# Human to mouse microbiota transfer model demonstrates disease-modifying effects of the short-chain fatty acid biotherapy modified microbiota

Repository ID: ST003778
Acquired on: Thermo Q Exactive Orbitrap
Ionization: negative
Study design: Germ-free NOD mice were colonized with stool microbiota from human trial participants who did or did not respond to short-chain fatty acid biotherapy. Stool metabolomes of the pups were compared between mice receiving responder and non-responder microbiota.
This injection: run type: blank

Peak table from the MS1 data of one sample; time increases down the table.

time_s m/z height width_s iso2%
543 251.4210 3.5e4 12 -
543 526.8330 3.2e4 17 -
543 386.2367 2.9e4 9 -
543 100.9966 3.7e4 27 -
546 100.9783 4.5e4 18 -
546 618.7966 2.9e4 13 -
549 512.8295 3.1e4 12 -
550 462.8711 5.2e4 6 -
550 100.9923 4.1e4 11 -
550 210.0793 3.7e4 79 -
551 622.7524 4.3e4 141 -
551 227.9156 3.7e4 76 -
551 654.7852 3.4e4 22 -
551 542.8043 3.4e4 36 -
552 197.9383 3.7e4 9 -
553 761.4732 3.1e4 36 -
554 668.7647 3.4e4 50 -
554 485.8463 3.2e4 42 -
554 392.8545 2.9e4 9 -
555 100.9781 3.3e4 20 -
556 237.0909 3.5e4 143 -
556 398.3601 3.3e4 13 -
556 398.8591 3.1e4 8 -
557 292.3967 3.8e4 84 -
557 146.0245 3.1e4 93 -
557 160.0614 2.9e4 19 -
558 120.0453 3.1e4 46 -
559 584.7982 3.4e4 13 -
559 202.0828 3.3e4 45 -
560 531.8090 4.2e4 46 -
560 304.4033 3.8e4 54 -
560 629.9016 3.1e4 15 -
560 137.0242 3.0e4 44 -
561 235.9044 5.1e4 45 -
561 453.8494 3.6e4 25 -
561 164.0351 1.0e5 529 -
561 858.6976 3.4e4 40 -
561 356.0005 3.4e4 21 -
561 573.7942 3.1e4 16 -
562 185.6073 8.2e4 84 -
562 384.8749 3.2e4 22 -
563 100.9978 3.5e4 23 -
563 237.1354 3.5e4 47 -
563 410.8655 3.0e4 22 -
564 100.9922 5.0e4 9 -
564 100.9965 4.6e4 27 -
564 403.8624 3.4e4 16 -
564 752.7368 2.9e4 10 -
565 373.2239 5.5e4 15 -
565 223.1318 3.9e4 219 -
565 123.9886 3.1e4 28 -
566 405.8458 8.4e4 70 -
567 255.9005 4.8e4 43 -
568 540.8105 7.0e4 168 -
568 618.7955 3.7e4 10 -
570 646.7768 4.8e4 148 -
570 100.9784 4.7e4 5 -
570 611.9523 4.2e4 135 -
571 353.8748 7.7e4 5 -
571 768.7292 3.3e4 19 -
571 589.9710 3.1e4 9 -
571 147.0297 2.9e4 21 -
572 223.7980 7.8e4 210 -
572 320.9007 5.0e4 75 -
572 511.8095 4.7e4 101 -
572 595.7842 3.2e4 27 -
573 118.0508 3.9e4 92 -
573 485.8486 3.6e4 15 -
573 714.4743 3.3e4 20 -
573 176.8172 3.0e4 4 -
573 272.0185 3.0e4 8 -
574 406.8593 5.5e4 41 -
574 100.9926 4.3e4 7 -
575 98.0246 3.4e4 10 -
575 626.7783 3.3e4 10 -
576 734.7327 7.0e4 24 -
576 227.9156 4.4e4 50 -
576 390.8706 4.0e4 8 -
576 418.3565 3.6e4 23 -
576 395.8534 3.0e4 9 -
577 100.9732 6.0e4 5 -
577 299.8821 5.9e4 16 -
578 251.4212 4.3e4 20 -
578 403.8616 3.3e4 7 -
579 481.8404 4.1e4 45 -
579 251.9199 3.1e4 16 -
580 100.9784 4.1e4 10 -
580 398.8613 3.2e4 8 -
581 478.8322 4.8e4 9 -
581 704.7542 3.9e4 13 -
581 746.7395 3.6e4 14 -
581 617.7745 3.1e4 19 -
581 821.7122 2.8e4 9 -
582 537.2876 3.6e4 15 -
582 181.9589 2.9e4 8 -
583 341.8684 8.3e4 131 -
583 381.8689 3.7e4 29 -
583 505.9900 3.6e4 24 -
583 202.0828 3.2e4 11 -
583 1098.6472 2.9e4 17 -
